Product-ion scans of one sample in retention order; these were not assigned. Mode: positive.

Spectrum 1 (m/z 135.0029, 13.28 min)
Ion m/z|Abundance
135.002|100
123.963|31
95.057|12
117.961|9
115.961|9
96.944|5

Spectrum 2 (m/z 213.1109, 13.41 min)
Ion m/z|Abundance
130.085|100
213.114|66
172.074|14
89.056|10
173.090|8
152.113|7
170.191|7
131.074|7
203.092|5

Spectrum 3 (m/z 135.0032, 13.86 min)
Ion m/z|Abundance
135.003|100
119.037|5

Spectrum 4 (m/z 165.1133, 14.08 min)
Ion m/z|Abundance
165.112|100
124.089|52
136.066|15
83.061|13
90.979|11
82.943|10
134.979|10
147.090|10
120.979|9
125.075|9
113.907|8
118.969|7
132.936|5

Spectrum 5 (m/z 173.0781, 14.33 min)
Ion m/z|Abundance
173.079|100
131.932|9
130.060|8
136.071|7

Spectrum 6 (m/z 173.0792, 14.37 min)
Ion m/z|Abundance
173.079|100
149.943|12
87.042|8
104.994|6
128.925|4

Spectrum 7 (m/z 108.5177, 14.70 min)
Ion m/z|Abundance
87.004|100
98.014|23

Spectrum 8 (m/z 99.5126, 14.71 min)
Ion m/z|Abundance
97.010|100
88.004|23
87.005|15
89.004|14
88.056|10
78.001|8
98.006|6

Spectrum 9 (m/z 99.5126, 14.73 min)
Ion m/z|Abundance
97.010|100
88.005|61
96.010|41
87.003|26
98.006|21
79.000|6
89.002|4
87.933|4
79.997|4

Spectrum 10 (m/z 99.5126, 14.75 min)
Ion m/z|Abundance
97.009|100
87.004|74
88.004|74
96.010|73
98.009|39
77.999|29
92.948|12
90.944|10
93.960|9
79.999|9
83.997|8
79.001|6
87.080|6
88.994|6

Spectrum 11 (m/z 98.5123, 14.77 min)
Ion m/z|Abundance
87.004|100
96.009|83
97.010|66
88.003|15
86.008|10
91.009|7
90.948|6
96.987|6
95.030|6
90.008|5
76.935|5
77.999|5
79.000|5
79.998|5
86.956|4
95.006|4

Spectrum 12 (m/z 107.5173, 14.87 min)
Ion m/z|Abundance
95.012|100
93.021|66
86.006|50
84.015|49
87.006|31
98.019|17
104.881|16
96.009|16
88.955|12
97.950|12
90.950|10

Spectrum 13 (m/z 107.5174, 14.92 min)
Ion m/z|Abundance
93.021|100
84.014|70
87.003|49
99.012|45
77.000|41
95.014|40
86.006|39
105.030|33
104.096|29
98.015|25
105.013|25
97.955|24
96.024|22
105.003|21
92.018|20
96.010|17
102.944|17
88.949|17

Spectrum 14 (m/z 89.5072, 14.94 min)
Ion m/z|Abundance
87.004|100
86.006|9
77.999|8

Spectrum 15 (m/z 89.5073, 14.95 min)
Ion m/z|Abundance
87.005|100
78.000|10
86.008|7
88.004|6

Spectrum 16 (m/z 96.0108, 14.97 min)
Ion m/z|Abundance
87.004|100
96.010|53
86.007|18
78.000|12
90.947|9
84.016|3
86.026|3

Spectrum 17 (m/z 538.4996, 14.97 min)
Ion m/z|Abundance
507.495|100
498.496|68
341.939|30
509.993|30
346.949|26
508.007|23
84.961|17
206.869|17
285.882|17
443.494|17
431.810|16
175.988|16
265.141|16
416.078|16
519.983|16
443.300|15
489.983|15
326.313|15

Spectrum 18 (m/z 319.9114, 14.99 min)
Ion m/z|Abundance
267.893|100
295.893|65
180.889|44
249.890|38
296.903|36
204.892|34
272.853|30
290.908|26
150.969|25
254.847|25
260.870|21
297.353|21
240.906|20
195.869|19
297.892|19
207.941|18
198.868|17
213.887|17

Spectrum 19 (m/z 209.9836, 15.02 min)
Ion m/z|Abundance
84.960|100
125.986|34
132.958|30
155.978|24
143.997|18
149.997|18
162.896|17
150.933|16
115.957|15
144.994|14
162.008|14
189.983|14
133.966|14
186.995|13
80.050|13
165.975|12
208.139|12
86.962|12

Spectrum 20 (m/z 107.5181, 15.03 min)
Ion m/z|Abundance
87.005|100
96.010|26
95.012|11
86.008|10
78.001|6
99.945|6
77.002|5
105.016|4
90.948|3

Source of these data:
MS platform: maXis
This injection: run type: blank
Title: CalTech murine model autism study
